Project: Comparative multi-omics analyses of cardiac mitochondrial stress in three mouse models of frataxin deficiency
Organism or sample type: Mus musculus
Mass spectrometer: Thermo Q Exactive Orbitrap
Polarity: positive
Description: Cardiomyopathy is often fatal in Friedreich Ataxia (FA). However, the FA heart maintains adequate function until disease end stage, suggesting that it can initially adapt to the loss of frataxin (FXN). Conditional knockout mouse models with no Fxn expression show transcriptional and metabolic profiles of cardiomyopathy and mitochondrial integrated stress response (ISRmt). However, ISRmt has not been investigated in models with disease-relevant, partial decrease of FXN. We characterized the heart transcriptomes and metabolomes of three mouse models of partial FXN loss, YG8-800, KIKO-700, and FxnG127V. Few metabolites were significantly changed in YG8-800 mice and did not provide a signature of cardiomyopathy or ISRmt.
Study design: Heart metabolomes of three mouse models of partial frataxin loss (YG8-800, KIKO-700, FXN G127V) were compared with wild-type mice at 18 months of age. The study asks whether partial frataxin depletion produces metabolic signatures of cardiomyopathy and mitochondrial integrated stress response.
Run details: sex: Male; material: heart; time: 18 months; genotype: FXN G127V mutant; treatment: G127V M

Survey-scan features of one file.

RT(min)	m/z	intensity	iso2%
5.57	274.089	2.1e5	-
5.57	176.139	1.4e5	-
5.57	290.196	1.2e5	-
5.57	117.139	9.6e4	-
5.57	214.144	3.1e4	-
5.57	147.113	2.5e4	-
5.59	113.071	7.8e4	-
5.59	192.944	3.3e4	-
5.59	206.102	3.2e4	-
5.59	401.983	2.9e4	-
5.59	192.138	2.6e4	-
5.59	302.160	2.3e4	-
5.61	72.081	4.8e4	-
5.61	252.108	4.8e4	-
5.61	158.044	3.9e4	-
5.61	312.111	3.2e4	-
5.61	383.054	2.4e4	-
5.63	132.077	1.8e5	-
5.63	136.068	1.6e5	-
5.63	275.110	9.9e4	-
5.63	166.086	8.1e4	-
5.63	298.186	7.7e4	-
5.63	196.097	7.5e4	-
5.63	270.155	7.5e4	-
5.63	253.128	5.2e4	-
5.63	136.069	4.9e4	-
5.63	125.090	4.1e4	-
5.63	162.076	3.4e4	-
5.63	157.109	3.3e4	-
5.63	120.102	2.9e4	-
5.63	220.064	2.8e4	-
5.63	153.090	2.8e4	-
5.63	278.185	2.8e4	-
5.65	268.998	7.6e4	-
5.65	114.061	5.9e4	-
5.65	224.165	5.3e4	-
5.65	249.121	3.2e4	-
5.65	117.113	2.4e4	-
5.65	201.123	2.4e4	-
5.65	186.113	2.2e4	-
5.67	114.061	7.2e4	-
5.67	123.079	5.8e4	-
5.72	274.165	8.1e4	-
5.72	237.168	7.9e4	-
5.72	94.045	2.4e4	-
5.74	180.102	1.3e5	-
5.74	114.070	1.1e5	-
5.74	188.128	4.3e4	-
5.74	134.096	2.3e4	-
5.76	177.075	9.9e4	-
5.76	170.118	4.8e4	-
5.76	329.006	4.0e4	-
5.76	253.061	3.7e4	-
5.76	155.045	2.4e4	-
5.76	140.045	2.4e4	-
5.78	115.063	2.1e5	-
5.78	152.022	1.1e5	-
5.78	249.107	8.9e4	-
5.78	271.093	4.3e4	-
5.78	148.043	4.0e4	-
5.78	228.122	3.6e4	-
5.80	196.064	1.5e5	-
5.80	193.002	4.5e4	-
5.80	86.071	3.8e4	-
5.80	181.036	2.3e4	-
5.83	158.190	2.5e4	-
5.83	114.073	2.4e4	-
5.85	197.961	2.3e4	-
5.87	136.112	6.6e4	-
5.87	179.994	5.1e4	-
5.87	198.011	4.9e4	-
5.87	130.123	4.8e4	-
5.87	166.072	3.1e4	-
5.87	172.133	3.0e4	-
5.87	173.092	2.8e4	-
5.87	178.036	2.8e4	-
5.87	74.071	2.8e4	-
5.87	151.050	2.5e4	-
5.89	175.144	1.8e5	-
5.89	247.004	1.1e5	-
5.89	122.547	1.1e5	-
5.89	192.102	9.1e4	-
5.89	209.052	8.0e4	-
5.89	102.034	4.9e4	-
5.89	238.987	4.6e4	-
5.89	220.971	3.5e4	-
5.89	146.060	3.2e4	-
5.89	180.066	2.9e4	-
5.89	167.055	2.7e4	-
5.89	193.144	2.7e4	-
5.89	146.154	2.4e4	-
5.91	128.954	1.6e5	-
5.91	262.982	1.4e5	-
5.91	206.028	1.3e5	-
5.91	223.009	5.3e4	-
5.91	182.081	3.9e4	-
5.91	235.128	3.5e4	-
5.91	197.009	3.4e4	-
5.91	379.994	3.3e4	-
5.91	224.979	3.1e4	-
5.91	686.201	2.8e4	-
5.91	118.065	2.6e4	-
5.91	322.006	2.5e4	-
5.91	133.105	2.5e4	-
5.91	206.992	2.4e4	-
5.91	144.928	2.3e4	-
5.93	146.111	3.0e4	-
5.93	153.077	3.0e4	-
5.93	364.016	2.8e4	-
5.93	181.020	2.6e4	-
5.93	833.240	2.6e4	-
5.93	123.092	2.6e4	-
5.93	266.006	2.4e4	-
5.96	233.197	2.8e4	-
5.96	185.059	2.4e4	-
5.98	270.170	7.9e4	-
5.98	208.097	7.8e4	-
5.98	157.097	3.6e4	-
5.98	179.054	3.5e4	-
5.98	142.050	3.4e4	-
5.98	760.220	3.2e4	-
5.98	146.980	3.1e4	-
5.98	212.074	2.7e4	-
5.98	94.065	2.5e4	-
5.98	342.239	2.3e4	-
6.00	219.137	1.6e5	-
6.00	159.065	1.0e5	-
6.00	124.076	4.4e4	-
6.00	390.076	4.1e4	-
6.00	304.008	3.7e4	-
6.00	200.997	3.1e4	-
6.00	208.081	3.0e4	-
6.00	178.050	2.7e4	-
6.00	130.061	2.3e4	-
6.02	137.071	8.2e4	-
6.02	170.096	6.7e4	-
6.02	158.124	3.1e4	-
6.02	254.175	3.0e4	-
6.02	94.045	2.8e4	-
6.02	192.066	2.8e4	-
6.02	385.075	2.6e4	-
6.02	275.075	2.6e4	-
6.02	105.074	2.3e4	-
6.04	85.028	7.8e4	-
6.04	87.044	5.6e4	-
6.04	406.053	4.1e4	-
6.04	248.164	3.8e4	-
6.04	196.108	3.7e4	-
6.04	311.022	3.7e4	-
6.04	256.094	3.4e4	-
6.04	374.018	3.3e4	-
6.04	103.131	2.8e4	-
6.04	181.047	2.6e4	-
6.04	593.118	2.4e4	-
6.04	346.999	2.4e4	-
6.04	196.035	2.2e4	-
6.06	138.055	2.5e5	-
6.06	144.102	9.4e4	-
6.06	199.108	4.5e4	-
6.06	447.029	3.1e4	-
6.06	154.086	2.7e4	-
6.06	156.113	2.4e4	-
6.08	368.094	1.1e5	-
6.08	325.017	8.0e4	-
6.08	180.099	7.8e4	-
6.08	206.067	2.9e4	-
6.08	173.129	2.3e4	-
6.11	384.071	1.8e5	-
6.11	327.067	1.3e5	-
6.11	289.041	1.2e5	-
6.11	181.015	5.0e4	-
6.11	387.046	4.9e4	-
6.11	263.031	4.6e4	-
6.11	215.139	4.3e4	-
6.11	431.052	3.9e4	-
6.11	242.151	3.6e4	-
6.11	612.070	3.6e4	-
6.11	181.097	3.3e4	-
6.11	327.008	2.8e4	-
6.13	150.091	5.8e4	-
6.13	349.049	4.0e4	-
6.13	170.081	3.7e4	-
6.13	174.076	3.2e4	-
6.13	425.048	2.9e4	-
6.13	74.071	2.6e4	-
6.13	360.027	2.6e4	-
6.13	568.119	2.4e4	-
6.13	113.060	2.4e4	-
6.15	70.065	7.5e4	-
6.15	469.302	5.9e4	-
6.15	230.169	5.1e4	-
6.15	386.264	4.9e4	-
6.15	113.035	4.8e4	-
6.15	446.286	4.7e4	-
6.15	168.052	3.2e4	-
6.15	223.042	2.4e4	-
6.17	343.045	6.7e4	-
6.17	134.060	5.4e4	-
6.17	328.069	3.0e4	-
6.17	202.107	2.5e4	-
